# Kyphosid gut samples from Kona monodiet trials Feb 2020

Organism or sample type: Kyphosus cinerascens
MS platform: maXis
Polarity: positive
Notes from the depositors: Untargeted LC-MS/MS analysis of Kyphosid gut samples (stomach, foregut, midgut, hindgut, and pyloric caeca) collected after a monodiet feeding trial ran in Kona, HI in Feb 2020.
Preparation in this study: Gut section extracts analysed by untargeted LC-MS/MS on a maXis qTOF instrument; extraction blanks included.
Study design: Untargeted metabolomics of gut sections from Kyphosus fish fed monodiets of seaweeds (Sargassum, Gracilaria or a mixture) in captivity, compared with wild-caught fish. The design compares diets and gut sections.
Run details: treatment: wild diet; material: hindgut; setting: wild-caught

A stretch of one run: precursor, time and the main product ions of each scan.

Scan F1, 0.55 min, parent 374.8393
[164.920 100.00]
[166.915 4.71]
[180.894 18.96]
[306.851 25.98]

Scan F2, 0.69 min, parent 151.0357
[82.014 26.64]
[84.011 5.59]
[86.992 100.00]
[87.993 4.56]
[88.988 4.47]
[96.987 14.98]
[100.024 31.88]
[105.003 90.28]
[106.004 10.42]
[107.000 6.26]
[110.009 52.83]
[111.011 8.76]
[113.008 4.78]
[118.034 11.54]
[119.035 7.06]
[123.014 27.10]
[128.019 80.37]
[129.021 13.59]
[130.016 5.99]
[131.020 4.61]
[142.985 13.15]
[146.029 35.50]

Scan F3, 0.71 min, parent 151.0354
[82.013 23.91]
[83.014 4.93]
[84.011 7.12]
[86.992 100.00]
[87.993 12.55]
[88.990 4.93]
[96.987 21.98]
[100.024 34.47]
[101.023 5.04]
[105.003 97.17]
[106.004 9.89]
[107.001 14.32]
[110.008 47.71]
[111.009 6.97]
[118.034 9.86]
[123.014 28.61]
[125.991 5.08]
[128.019 65.48]
[129.020 9.67]
[133.983 8.32]
[146.029 21.91]
[147.031 4.97]

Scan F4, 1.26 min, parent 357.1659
[116.072 4.27]
[130.096 3.45]
[156.101 9.53]
[164.108 3.90]
[183.089 4.35]
[185.103 3.53]
[196.131 3.57]
[211.109 14.78]
[221.127 3.57]
[223.147 9.28]
[225.135 9.69]
[226.136 4.48]
[239.142 23.86]
[240.145 4.03]
[253.159 4.23]
[254.163 55.47]
[255.166 9.65]
[293.150 3.86]
[297.151 4.31]
[298.152 6.12]
[342.145 3.33]
[357.166 100.00]

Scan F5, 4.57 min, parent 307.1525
[145.098 3.31]
[307.152 100.00]

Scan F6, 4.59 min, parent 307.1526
[120.080 4.64]
[121.066 4.42]
[236.167 4.87]
[307.152 100.00]

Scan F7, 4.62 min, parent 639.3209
[343.166 42.41]
[344.174 100.00]
[345.177 24.24]
[468.250 23.50]
[469.254 7.82]
[515.245 10.19]
[516.250 4.73]
[639.321 34.81]

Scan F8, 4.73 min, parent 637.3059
[343.166 100.00]
[344.171 29.22]
[345.173 4.12]
[464.219 4.32]
[466.233 5.60]
[467.239 5.28]
[637.305 19.85]

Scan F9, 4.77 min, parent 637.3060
[289.142 4.62]
[325.118 7.35]
[333.064 7.81]
[343.166 100.00]
[344.170 24.55]
[345.174 3.70]
[464.218 4.39]
[466.233 4.24]
[467.241 4.46]
[637.305 14.65]

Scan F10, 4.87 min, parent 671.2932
[301.155 4.71]
[325.154 3.11]
[343.166 44.82]
[344.174 100.00]
[345.175 19.57]
[445.172 3.09]
[468.248 22.22]
[469.254 5.83]
[547.215 14.48]
[548.222 3.02]
[671.291 33.25]

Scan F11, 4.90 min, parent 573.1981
[84.081 5.36]
[111.080 3.32]
[115.036 57.13]
[121.064 18.57]
[125.095 14.59]
[133.027 3.36]
[142.941 3.91]
[149.020 3.99]
[157.048 6.29]
[167.031 3.99]
[207.062 4.18]
[212.982 7.62]
[230.996 37.65]
[231.998 5.08]
[233.153 3.83]
[249.005 18.85]
[255.134 8.91]
[341.052 100.00]
[342.052 10.55]
[343.055 7.04]
[536.352 5.00]
[571.270 8.13]

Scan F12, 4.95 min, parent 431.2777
[91.058 5.46]
[117.067 6.33]
[372.258 6.83]
[429.263 5.46]
[431.279 100.00]

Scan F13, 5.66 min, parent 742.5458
[84.080 3.21]
[123.118 4.36]
[130.086 100.00]
[131.090 8.10]
[742.547 54.05]

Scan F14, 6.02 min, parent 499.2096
[83.063 4.99]
[93.069 3.91]
[95.085 4.11]
[133.101 3.47]
[135.117 3.39]
[142.938 100.00]
[144.936 4.51]
[184.076 3.31]
[201.166 5.39]
[203.183 3.59]
[210.113 9.26]
[229.194 4.19]
[262.145 15.44]
[290.177 3.35]
[368.289 5.07]
[401.341 17.80]
[414.302 48.17]
[415.305 15.04]
[416.313 4.31]
[437.196 8.10]
[438.198 7.26]
[497.370 3.35]

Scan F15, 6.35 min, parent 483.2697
[155.010 4.51]
[299.259 7.20]
[300.264 4.22]
[435.248 11.28]
[437.265 100.00]
[438.269 28.81]
[439.262 6.05]
[481.352 4.18]

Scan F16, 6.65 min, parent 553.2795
[119.086 1.56]
[142.940 3.78]
[176.991 7.51]
[195.004 6.30]
[269.041 2.85]
[393.180 2.05]
[399.251 3.19]
[421.240 2.42]
[422.246 2.01]
[461.212 2.62]
[465.229 4.65]
[466.227 2.85]
[479.221 1.90]
[479.265 1.60]
[480.254 2.60]
[494.262 3.34]
[495.278 1.88]
[496.292 1.49]
[509.290 2.91]
[551.222 1.51]
[553.280 100.00]

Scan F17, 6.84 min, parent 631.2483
[116.992 6.62]
[221.003 30.42]
[222.006 3.90]
[374.220 3.07]
[455.218 100.00]
[456.222 25.61]
[631.250 40.67]

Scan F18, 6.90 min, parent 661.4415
[659.428 6.74]
[661.444 100.00]

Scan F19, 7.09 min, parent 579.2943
[198.976 3.50]
[301.142 100.00]
[302.145 15.32]
[353.267 10.58]
[485.204 4.92]
[577.252 3.86]

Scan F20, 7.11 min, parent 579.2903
[149.019 3.54]
[195.004 4.44]
[198.975 8.78]
[230.993 4.10]
[249.006 3.24]
[301.142 100.00]
[302.146 25.07]
[303.149 3.57]
[341.055 7.41]
[353.267 69.78]
[354.274 14.09]
[485.202 7.04]
[579.284 14.32]

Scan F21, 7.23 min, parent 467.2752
[90.976 4.23]
[97.102 3.83]
[98.983 6.40]
[155.010 4.57]
[294.315 70.51]
[295.318 15.03]
[311.295 4.92]
[312.325 12.99]
[421.269 100.00]
[422.275 35.77]
[423.276 6.27]
[439.286 6.49]

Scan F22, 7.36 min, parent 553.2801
[419.257 2.70]
[421.271 2.91]
[481.267 2.38]
[509.258 6.45]
[510.258 2.57]
[525.283 6.38]
[526.289 3.47]
[535.273 2.57]
[551.265 3.63]
[553.282 100.00]

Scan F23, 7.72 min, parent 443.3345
[442.331 21.92]
[443.335 100.00]

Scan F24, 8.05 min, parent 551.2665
[349.213 23.65]
[350.212 7.85]
[481.272 3.85]
[509.260 7.99]
[510.262 4.90]
[523.269 13.37]
[524.281 6.42]
[551.265 100.00]

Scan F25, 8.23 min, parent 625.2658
[393.972 3.78]
[413.976 3.11]
[455.988 3.45]
[475.993 4.21]
[477.990 6.67]
[538.258 6.80]
[540.007 15.30]
[558.018 5.74]
[565.247 3.80]
[622.029 100.00]
[623.032 28.05]
[625.268 9.80]

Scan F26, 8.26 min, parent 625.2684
[393.970 4.14]
[475.996 3.19]
[477.990 5.57]
[540.007 14.55]
[558.016 4.63]
[622.030 100.00]
[623.032 26.25]
[625.264 3.16]

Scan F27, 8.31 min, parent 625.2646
[475.995 3.12]
[477.990 4.53]
[540.006 12.37]
[558.019 3.87]
[622.029 100.00]
[623.031 26.03]
[625.266 3.09]

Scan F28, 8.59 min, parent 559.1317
[184.890 3.96]
[559.132 100.00]

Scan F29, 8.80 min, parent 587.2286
[184.888 4.58]
[252.874 4.65]
[455.225 7.17]
[457.236 5.33]
[481.202 6.02]
[482.210 5.84]
[483.223 15.10]
[484.231 17.44]
[485.236 12.61]
[486.241 9.01]
[500.219 4.18]
[511.215 17.94]
[512.217 5.44]
[513.228 11.85]
[527.207 8.97]
[528.214 5.26]
[529.220 9.33]
[530.226 6.52]
[543.242 16.11]
[544.239 9.26]
[545.253 12.94]
[587.229 100.00]

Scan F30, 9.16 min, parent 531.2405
[162.907 2.48]
[184.890 8.96]
[200.952 3.64]
[283.260 3.32]
[333.125 2.31]
[429.215 2.48]
[443.224 2.89]
[444.229 4.07]
[457.238 2.22]
[458.246 8.90]
[459.251 6.01]
[460.260 4.59]
[487.245 3.03]
[503.252 2.46]
[518.226 3.12]
[529.223 11.27]
[531.240 100.00]

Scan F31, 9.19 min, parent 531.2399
[90.976 4.18]
[184.888 7.60]
[200.955 3.18]
[283.269 2.73]
[346.790 2.73]
[444.226 2.97]
[445.238 2.66]
[456.234 7.98]
[457.239 8.26]
[458.251 13.68]
[459.255 7.01]
[460.265 11.65]
[503.246 3.77]
[516.213 3.77]
[518.241 2.76]
[529.222 58.25]
[531.237 100.00]

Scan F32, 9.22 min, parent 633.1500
[145.052 3.20]
[184.889 3.67]
[631.484 2.66]
[633.150 100.00]

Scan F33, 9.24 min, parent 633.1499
[145.048 4.31]
[184.889 4.78]
[284.817 3.57]
[346.795 4.31]
[633.151 100.00]

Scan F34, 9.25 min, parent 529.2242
[184.888 10.35]
[283.265 6.01]
[441.209 5.59]
[442.210 3.93]
[456.233 17.22]
[457.236 5.13]
[529.223 100.00]

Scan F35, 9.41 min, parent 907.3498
[284.814 1.10]
[402.726 0.88]
[886.372 0.67]
[907.350 100.00]

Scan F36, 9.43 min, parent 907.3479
[284.808 1.32]
[907.349 100.00]

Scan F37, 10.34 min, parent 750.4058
[80.948 5.03]
[190.903 4.89]
[248.862 3.45]
[284.819 3.80]
[584.427 3.99]
[709.382 100.00]
[710.385 56.64]
[711.380 57.62]
[712.383 20.29]

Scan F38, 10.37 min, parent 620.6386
[252.270 4.78]
[264.270 24.77]
[265.274 5.99]
[282.280 5.96]
[284.816 6.10]
[290.929 4.73]
[292.924 4.83]
[331.951 9.38]
[333.949 5.29]
[351.962 8.70]
[393.973 17.92]
[411.981 5.59]
[413.978 14.09]
[415.974 10.93]
[455.987 18.54]
[457.980 6.71]
[475.993 15.30]
[477.988 45.83]
[496.002 4.32]
[540.006 100.00]
[541.008 8.40]
[558.016 30.49]

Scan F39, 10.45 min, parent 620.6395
[236.237 5.79]
[247.933 5.40]
[252.270 6.31]
[264.270 35.82]
[265.274 5.94]
[284.815 9.75]
[289.943 5.09]
[290.930 6.83]
[311.950 5.12]
[331.955 13.17]
[353.956 6.49]
[393.974 17.19]
[413.981 12.40]
[415.976 19.75]
[455.992 18.59]
[457.981 5.61]
[475.995 18.96]
[477.990 46.02]
[478.981 5.09]
[540.007 100.00]
[541.007 10.06]
[558.015 33.35]

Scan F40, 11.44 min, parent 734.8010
[90.976 5.67]
[158.965 29.32]
[226.952 100.00]
[294.939 4.58]
[362.928 16.00]

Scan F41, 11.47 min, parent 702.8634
[90.977 11.29]
[158.965 27.00]
[200.951 6.84]
[226.953 100.00]
[227.956 5.15]
[294.942 7.16]
[362.928 20.90]
[430.912 7.29]

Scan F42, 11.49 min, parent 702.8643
[90.977 7.34]
[158.964 21.37]
[226.952 100.00]
[227.954 4.75]
[294.939 4.17]
[362.925 14.79]
[430.913 5.11]

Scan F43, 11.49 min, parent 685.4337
[90.976 2.39]
[158.965 6.79]
[175.033 4.15]
[200.953 2.98]
[216.923 3.31]
[218.924 2.67]
[226.951 18.37]
[242.927 2.14]
[243.942 7.43]
[311.007 2.56]
[618.580 3.51]
[619.527 3.37]
[683.638 2.34]
[685.434 100.00]

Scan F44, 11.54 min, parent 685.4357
[226.952 0.72]
[685.436 100.00]

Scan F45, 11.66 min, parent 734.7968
[90.975 9.05]
[158.964 27.32]
[226.951 100.00]
[227.955 3.17]
[294.942 3.39]
[362.928 12.96]
[430.915 3.30]
[691.510 5.64]

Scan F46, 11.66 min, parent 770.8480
[90.976 4.71]
[158.964 20.43]
[226.952 100.00]
[227.955 3.04]
[294.940 9.69]
[362.927 23.13]
[430.914 14.42]

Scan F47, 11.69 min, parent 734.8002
[90.976 9.22]
[158.963 25.20]
[226.952 100.00]
[227.955 4.39]
[294.938 7.82]
[362.925 12.10]
[430.918 3.17]
[691.511 3.27]

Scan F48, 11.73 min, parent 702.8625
[90.976 8.36]
[158.964 29.59]
[226.952 100.00]
[227.955 4.40]
[294.939 5.49]
[362.927 15.72]
[430.914 5.53]

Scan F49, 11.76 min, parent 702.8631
[90.976 9.14]
[158.964 29.32]
[226.952 100.00]
[227.954 4.21]
[294.939 6.78]
[362.926 14.53]
[430.913 4.81]

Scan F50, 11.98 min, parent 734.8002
[90.976 8.26]
[158.964 29.44]
[226.952 100.00]
[294.939 5.43]
[362.925 13.38]
[430.914 8.04]
[691.512 3.20]

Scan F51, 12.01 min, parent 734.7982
[90.976 5.93]
[158.964 24.71]
[226.951 100.00]
[227.954 4.78]
[294.943 3.39]
[362.925 12.68]
[430.913 5.65]
[691.511 3.12]

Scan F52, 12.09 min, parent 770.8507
[90.976 4.57]
[158.964 18.25]
[226.952 100.00]
[294.941 5.52]
[362.926 20.78]
[430.915 13.22]

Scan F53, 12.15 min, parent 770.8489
[90.976 4.35]
[158.964 19.82]
[226.952 100.00]
[227.956 5.26]
[294.939 6.89]
[362.927 25.15]
[430.914 14.29]

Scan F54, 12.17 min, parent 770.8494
[90.976 5.09]
[158.964 18.25]
[226.952 100.00]
[227.956 4.02]
[294.940 5.59]
[362.927 21.39]
[430.913 11.28]

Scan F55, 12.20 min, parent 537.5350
[158.965 9.46]
[200.953 38.89]
[281.296 19.57]
[282.281 100.00]
[283.284 20.09]
[284.287 6.02]
[299.306 31.84]
[535.325 5.55]

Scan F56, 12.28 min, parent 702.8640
[90.977 7.00]
[158.964 27.32]
[226.953 100.00]
[227.954 3.16]
[294.939 6.32]
[362.928 14.88]
[430.912 7.03]

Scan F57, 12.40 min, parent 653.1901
[90.976 8.22]
[158.964 9.33]
[174.953 5.72]
[200.952 22.42]
[216.921 2.91]
[226.952 19.82]
[242.941 4.66]
[243.942 3.36]
[310.927 11.22]
[320.865 2.95]
[329.086 6.34]
[336.929 8.86]
[347.096 28.83]
[348.100 3.92]
[378.918 3.90]
[404.914 5.66]
[447.161 4.80]
[472.898 2.42]
[531.334 2.38]
[533.269 5.74]
[650.286 2.30]
[653.190 100.00]

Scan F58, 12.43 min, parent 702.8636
[90.976 6.06]
[158.964 25.37]
[226.952 100.00]
[227.956 3.99]
[294.940 3.94]
[362.927 16.37]
[430.914 5.60]

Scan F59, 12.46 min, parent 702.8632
[90.976 5.96]
[158.964 22.78]
[226.952 100.00]
[227.956 3.26]
[294.939 5.44]
[362.926 17.98]
[430.913 7.17]
